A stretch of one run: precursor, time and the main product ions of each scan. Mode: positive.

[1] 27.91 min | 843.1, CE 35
800.4 278
806.5 546
829.5 999

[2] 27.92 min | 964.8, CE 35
493.5 999
584.1 548
904.6 349

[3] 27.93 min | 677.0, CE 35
620.8 892
657.0 999

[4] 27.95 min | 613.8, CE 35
415.0 996
508.7 999
571.9 610
595.5 550

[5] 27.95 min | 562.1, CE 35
292.6 602
400.4 999
468.0 419
469.3 571
521.1 358

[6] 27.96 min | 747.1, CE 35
588.5 371
683.0 391
728.7 999

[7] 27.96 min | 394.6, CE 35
149.1 497
151.1 225
209.1 236
220.1 260
282.1 352
317.0 472
334.3 356
338.2 377
343.0 999
352.8 359
354.2 619
370.8 121
376.0 229
376.7 423

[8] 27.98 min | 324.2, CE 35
213.2 23
231.3 13
268.2 273
269.2 999

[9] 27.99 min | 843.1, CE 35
336.4 248
477.8 272
780.4 555
824.4 999

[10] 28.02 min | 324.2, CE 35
213.3 28
227.3 12
268.3 207
269.2 999
279.1 24
288.8 23

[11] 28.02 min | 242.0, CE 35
98.3 486
119.0 342
200.9 999
214.3 138

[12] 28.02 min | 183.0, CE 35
104.9 19
137.1 22
138.9 23
141.8 999
154.9 22
165.1 15

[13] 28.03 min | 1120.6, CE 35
980.4 335
1110.7 999

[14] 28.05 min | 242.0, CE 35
151.9 91
200.2 297
200.9 999
214.0 70
217.3 80

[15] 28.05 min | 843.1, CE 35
466.4 375
816.0 999

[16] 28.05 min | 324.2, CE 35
185.4 10
212.2 14
213.3 13
241.7 20
268.2 348
269.3 999
288.7 17
307.2 49

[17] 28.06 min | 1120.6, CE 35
890.1 230
923.3 250
982.5 210
1102.2 999

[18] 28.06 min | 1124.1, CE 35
365.0 842
446.7 999
990.0 739

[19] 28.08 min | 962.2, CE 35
863.7 999

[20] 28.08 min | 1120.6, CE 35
667.8 666
821.6 395
847.1 999

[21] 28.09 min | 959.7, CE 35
923.4 999

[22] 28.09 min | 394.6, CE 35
235.0 375
354.2 999
377.2 441

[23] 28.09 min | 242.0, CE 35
201.2 999

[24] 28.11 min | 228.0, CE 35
82.9 27
91.1 39
94.9 63
110.8 118
139.9 71
186.9 999
191.0 34
210.0 62

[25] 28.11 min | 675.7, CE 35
320.3 432
657.8 999

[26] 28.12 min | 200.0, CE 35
84.3 128
100.1 108
116.0 45
121.9 77
158.8 999
182.0 225
183.1 53

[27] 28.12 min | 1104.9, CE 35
414.6 999
982.5 189

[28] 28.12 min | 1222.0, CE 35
866.2 67
878.3 979
969.8 648
979.0 245
990.2 534
991.2 94
1090.3 654
1091.2 94
1222.1 999

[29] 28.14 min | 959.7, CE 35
941.2 999
942.0 733

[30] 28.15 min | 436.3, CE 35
139.3 138
234.7 900
391.3 219
392.3 999
399.4 360

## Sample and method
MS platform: LTQ-FT (Thermo Fisher Scientific)
Run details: blank injection
Project: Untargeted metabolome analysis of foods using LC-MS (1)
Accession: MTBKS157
